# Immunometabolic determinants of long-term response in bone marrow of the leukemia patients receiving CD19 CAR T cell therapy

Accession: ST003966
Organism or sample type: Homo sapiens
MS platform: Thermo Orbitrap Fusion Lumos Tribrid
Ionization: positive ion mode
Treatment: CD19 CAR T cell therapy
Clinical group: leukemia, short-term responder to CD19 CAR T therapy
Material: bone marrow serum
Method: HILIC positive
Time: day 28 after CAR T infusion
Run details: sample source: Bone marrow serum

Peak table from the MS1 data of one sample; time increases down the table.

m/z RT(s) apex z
87.7513 440 8.2e5 -
146.0189 440 6.3e5 -
720.5168 440 6.1e5 -
246.9509 440 5.9e5 -
217.0062 440 5.7e5 -
108.2505 441 9.2e5 -
268.3929 441 8.4e5 -
106.9965 441 1.2e6 -
108.2525 441 7.6e5 -
720.0142 442 1.7e6 -
269.9933 442 8.7e5 -
418.9895 442 7.7e5 -
761.5180 442 7.0e5 -
638.0124 443 1.6e6 -
497.9982 443 1.5e6 -
283.0142 443 9.2e5 -
87.7497 443 9.2e5 -
75.4460 443 4.8e5 -
128.7515 443 4.7e5 -
126.0219 443 1.4e6 -
148.0039 443 1.2e6 -
187.0111 444 1.0e6 -
297.9888 444 8.9e5 -
165.0134 445 2.0e6 -
133.9825 445 8.1e5 -
329.0198 445 7.0e5 -
247.0166 445 5.3e5 -
98.0576 446 5.8e5 -
456.9658 446 3.4e5 -
498.1125 446 8.5e5 -
242.0375 446 5.9e5 -
408.9603 446 5.7e5 -
226.9882 446 5.5e5 -
488.0470 446 4.8e5 -
490.9631 446 3.8e5 -
570.0496 446 3.3e5 -
228.0104 446 2.1e5 -
324.0407 447 1.7e6 -
292.9600 447 9.3e5 -
406.0440 447 6.4e5 -
374.9629 447 5.7e5 -
580.1152 447 4.2e5 -
538.9683 447 2.6e5 -
502.0259 448 1.8e6 -
584.0293 448 8.0e5 -
128.9535 448 7.7e5 -
195.9957 448 6.7e5 -
162.0501 448 5.3e5 -
366.9753 448 5.2e5 -
277.9990 448 4.5e5 -
335.1098 448 3.5e5 -
526.9881 448 3.1e5 -
318.0476 449 7.6e5 -
601.0294 449 5.6e5 -
519.0258 449 1.4e6 -
336.1162 449 2.4e5 -
683.0309 449 2.0e5 -
204.1229 449 1.9e5 -
477.0716 450 9.8e5 -
166.0166 450 9.6e5 -
162.9978 450 8.6e5 -
184.9800 450 7.0e5 -
76.0757 450 5.2e5 -
266.9831 450 5.1e5 -
157.0971 450 3.6e5 -
262.0380 450 3.2e5 -
277.0892 451 2.2e5 -
252.1571 451 1.8e5 -
376.9723 451 1.7e5 -
416.1097 452 7.4e5 -
215.1254 452 1.7e5 -
79.1247 452 1.6e5 -
269.9939 452 1.6e5 -
761.0159 452 1.3e6 1
194.1174 452 5.6e5 -
366.9754 452 5.3e5 -
179.0792 452 4.9e5 -
165.0134 452 4.6e5 -
326.0563 452 4.1e5 -
448.9786 452 3.7e5 -
326.9573 452 3.3e5 -
381.0120 452 3.1e5 -
638.9987 452 3.0e5 -
570.0492 452 2.6e5 -
526.9878 452 2.2e5 -
463.0150 452 2.0e5 -
271.0019 453 1.6e6 -
244.9541 453 1.2e6 -
226.9880 453 6.8e5 -
498.1124 453 5.8e5 -
556.9956 453 4.8e5 -
490.9632 453 3.3e5 -
408.3084 453 2.8e5 -
284.9724 453 1.4e6 -
292.9599 453 1.2e6 -
374.9626 453 7.4e5 -
202.9692 453 5.2e5 -
408.9603 453 5.2e5 -
456.9655 453 4.7e5 -
538.9685 453 3.4e5 -
300.1208 453 3.1e5 -
476.0465 454 9.5e5 -
178.2899 454 6.4e5 -
640.0521 454 2.3e5 -
271.9730 454 1.9e5 -
394.0436 454 1.1e6 -
230.0377 454 8.3e5 -
558.0494 454 6.3e5 -
421.2329 454 3.0e5 -
288.1209 454 2.3e5 -
104.0706 455 6.4e5 -
74.0964 455 6.1e5 -
140.0682 455 4.7e5 -
357.2610 455 3.1e5 -
191.0290 455 2.5e5 -
396.0529 455 2.4e5 -
478.0556 455 2.4e5 -
437.0230 456 1.1e6 -
249.0260 456 9.4e5 -
292.0686 456 2.6e5 -
228.9973 456 2.2e5 -
329.0135 456 1.5e6 -
307.0316 456 9.1e5 -
166.0166 456 4.2e5 -
246.9634 456 2.8e5 -
266.9832 457 1.8e6 -
348.9859 457 1.2e6 -
430.9889 457 6.7e5 -
512.9911 457 3.1e5 -
349.0919 458 2.8e5 -
245.1066 458 2.1e5 -
144.1019 458 1.8e5 -
267.0890 458 1.6e6 1
267.0455 458 9.7e5 1
679.0132 458 6.8e5 1
104.9973 458 4.2e5 -
349.0483 458 3.5e5 -
261.1311 458 3.4e5 -
341.2662 458 2.4e5 -
431.0513 458 2.3e5 -
198.1101 458 1.7e5 -
580.1156 458 1.6e5 -
271.0025 459 8.8e5 -
374.9626 459 5.9e5 -
104.9968 459 4.5e5 -
282.9778 459 4.2e5 -
186.9857 459 4.1e5 -
246.9511 459 3.2e5 -
170.0246 459 3.2e5 -
118.9715 459 2.8e5 -
490.9629 459 2.6e5 -
362.9572 459 1.9e5 -
311.0092 460 3.1e5 -
176.1282 460 2.3e5 -
74.0964 460 7.3e5 -
349.9329 460 2.8e5 -
201.9839 461 1.4e6 -
116.0706 461 9.6e5 -
267.9300 461 7.4e5 -
245.9479 461 6.7e5 -
134.0188 461 6.5e5 -
186.9876 461 3.6e5 -
165.0634 461 3.2e5 -
90.0550 461 3.0e5 -
117.0654 461 2.5e5 -
80.1310 461 1.7e6 -
298.0252 461 7.2e5 -
251.1367 461 5.6e5 -
263.1369 461 4.0e5 -
213.0110 461 3.4e5 -
316.1157 461 3.3e5 -
191.0290 461 3.1e5 -
295.0142 461 2.1e5 -
380.0280 461 2.0e5 -
271.9729 461 1.9e5 -
173.0785 462 7.7e5 1
399.1485 462 2.0e5 -
231.0353 462 1.9e5 -
337.1047 462 1.7e5 -
128.9535 462 1.1e6 -
118.0862 462 5.4e5 -
322.9702 462 2.4e5 -
426.9876 462 2.0e5 -
117.0658 463 1.8e6 1
161.0297 463 1.1e6 -
139.0478 463 6.6e5 -
333.0306 463 5.7e5 -
313.2351 463 5.5e5 -
125.1073 463 5.4e5 -
325.0359 463 4.4e5 -
241.1547 463 4.2e5 -
243.0330 463 3.3e5 -
229.0059 463 1.8e5 -
250.1777 464 3.7e5 -
253.0247 464 2.7e5 -
187.0065 464 3.3e5 -
269.0120 464 3.2e5 -
178.2904 465 1.8e5 -
118.0862 466 5.4e5 -
280.9543 466 1.9e5 -
247.1030 466 3.4e5 -
225.1211 467 1.2e6 1
272.0763 467 2.3e5 -
141.0658 467 1.7e5 -
316.0405 467 1.6e5 -
140.0931 467 1.6e5 -
74.0964 468 8.2e5 -
83.0604 468 5.8e5 -
128.9535 468 1.1e6 -
344.9845 469 4.9e5 -
198.9954 469 4.7e5 1
177.0135 469 3.4e5 -
280.9984 469 2.5e5 -
156.1019 469 1.7e5 -
327.2507 471 3.1e5 -
217.1047 471 1.4e6 -
124.0869 471 4.7e5 -
262.9817 471 4.5e5 -
158.9641 471 2.0e5 -
160.1332 471 1.8e5 -
273.1672 471 1.8e5 -
195.0240 472 2.8e5 -
106.0862 473 3.6e5 -
153.0635 473 1.9e5 -
247.0925 474 2.2e5 -
198.0873 474 1.6e5 -
125.1073 475 7.3e5 -
124.0869 475 5.0e5 -
118.1226 475 3.8e5 -
180.9785 475 2.4e5 -
202.2165 475 1.6e5 -
102.0912 475 4.9e5 -
147.0029 475 2.8e5 -
198.9954 475 2.7e5 -
177.0135 475 2.1e5 -
149.0961 475 2.0e5 -
218.1081 475 1.7e5 -
266.0975 476 1.6e6 1
125.0208 476 7.8e5 -
348.1005 476 2.8e5 -
453.1617 476 1.8e5 -
298.0251 476 1.4e6 -
233.0873 476 2.0e5 -
218.9876 476 1.9e5 -
318.1912 476 1.7e5 -
327.0516 477 9.9e5 -
216.0219 477 7.5e5 -
189.1233 477 4.1e5 -
160.1084 477 4.0e5 -
200.0682 477 3.9e5 -
369.0619 477 3.8e5 -
211.1053 477 3.6e5 -
258.0325 477 3.3e5 -
340.0355 477 2.6e5 -
273.9807 477 2.0e5 -
377.1272 477 1.6e5 -
103.0389 478 1.9e6 1
245.0485 478 1.0e6 -
86.0600 478 1.0e6 -
178.2881 478 4.7e5 -
287.0593 478 4.5e5 -
161.8286 478 3.5e5 -
409.0545 478 2.6e5 -
162.3963 478 2.4e5 -
329.0697 478 2.0e5 -
114.0550 478 1.7e5 -
126.1364 478 1.7e6 -
85.0284 478 4.6e5 -
164.3516 478 2.2e5 -
118.0862 479 5.5e5 -
147.0764 479 3.2e5 -
159.9190 479 2.3e5 -
114.0661 480 6.0e5 -
398.1000 480 2.8e5 -
329.0809 480 2.1e5 -
287.0704 481 7.9e5 -
151.0965 481 3.8e5 -
440.1217 481 3.6e5 -
307.1103 481 1.8e6 1
133.0736 481 1.3e6 -
285.1283 481 1.2e6 -
438.1798 481 4.9e5 -
106.0862 481 3.5e5 -
460.1615 481 3.3e5 -
170.0326 481 3.0e5 -
126.1364 482 1.9e6 -
146.0924 482 1.4e6 -
210.0849 482 1.4e6 -
482.1432 482 3.3e5 -
155.0558 482 2.5e5 -
171.0764 482 1.9e5 -
387.0508 482 1.8e5 -
258.0438 482 5.3e5 -
132.1018 483 3.0e5 -
232.0670 483 2.0e5 -
233.9994 483 1.9e5 -
140.0019 484 5.0e5 -
173.0784 484 4.9e5 -
106.0862 484 4.9e5 -
279.0934 484 3.6e5 -
351.0015 484 2.7e5 -
344.9846 484 1.8e5 -
116.0706 485 5.5e5 -
128.9534 485 5.5e5 -
170.1003 485 1.9e5 -
172.1332 485 4.4e5 1
262.9817 485 3.3e5 -
80.9478 486 3.0e5 -
244.9541 486 2.1e5 -
144.1019 486 7.3e5 1
118.1226 486 3.4e5 1
217.1547 487 2.5e5 -
156.1019 487 2.0e5 -
399.2507 488 3.5e5 -
135.0028 488 2.1e5 -
302.9398 488 1.6e5 -
151.0965 488 3.6e5 -
219.0717 489 6.6e5 -
124.0869 489 5.5e5 -
225.2075 490 7.8e5 -
197.0897 490 1.3e6 1
175.1078 490 1.2e6 1
246.0326 490 4.1e5 -
363.0283 490 3.2e5 -
328.0357 490 2.2e5 -
251.1367 490 2.1e5 -
387.0728 490 1.9e5 -
140.0430 491 9.2e5 -
162.0250 491 5.9e5 -
446.1099 491 5.3e5 -
303.0654 491 3.3e5 -
203.1390 491 2.1e5 -
444.1054 491 1.9e5 -
269.1245 491 5.2e5 -
291.1067 491 3.0e5 -
125.1073 492 8.7e5 -
455.1104 492 5.2e5 1
130.0628 492 2.4e5 -
107.0604 492 1.9e5 -
117.0658 492 1.6e5 -
314.0702 492 9.7e5 1
151.0478 492 8.7e5 -
407.1652 492 5.3e5 -
323.0706 492 3.1e5 -
464.1104 492 2.9e5 -
231.1452 492 2.1e5 -
442.1288 492 2.0e5 -
202.2165 492 2.0e5 -
433.1284 492 1.9e5 -
101.0709 492 1.7e5 -
420.1469 492 1.6e5 -
180.1019 493 2.2e5 -
182.1152 494 4.1e5 -
140.0019 494 5.8e5 -
124.0869 494 5.5e5 -
221.9882 494 1.8e5 -
104.0706 495 6.1e5 -
134.0811 495 3.6e5 -
506.1455 495 2.5e5 -
406.1321 495 2.2e5 -
174.0874 495 2.1e5 -
148.0425 495 1.7e5 -
367.1500 495 2.3e5 -
90.0549 496 1.8e6 1
134.0188 496 2.5e5 -
423.0644 496 2.0e5 -
140.0019 496 7.3e5 -
124.0869 496 5.6e5 -
217.1296 497 1.4e6 1
118.1226 497 3.5e5 -
139.1230 497 3.0e5 -
202.0063 498 2.2e5 -
281.0485 498 1.7e5 -
120.0032 499 1.6e6 -
132.0767 499 9.4e5 -
118.0862 499 9.0e5 1
302.9695 499 6.0e5 -
116.0706 499 5.2e5 -
201.0304 499 5.1e5 -
304.1758 499 4.9e5 1
295.1290 499 4.4e5 1
259.0054 499 3.6e5 -
332.0330 499 3.4e5 -
259.0926 499 3.4e5 -
203.0526 499 2.8e5 -
354.0148 499 2.4e5 -
266.1729 499 2.3e5 -
324.9514 499 2.0e5 -
408.3087 499 2.0e5 1
317.1109 499 1.9e5 -
161.0241 499 1.6e5 -
212.9746 499 7.1e5 1
76.0393 499 5.8e5 -
179.0486 499 4.0e5 -
358.9963 499 3.6e5 1
402.9603 499 2.9e5 -
380.9780 499 2.5e5 -
87.0440 500 3.6e5 -
168.0995 500 2.6e5 -
270.9334 500 1.8e5 -
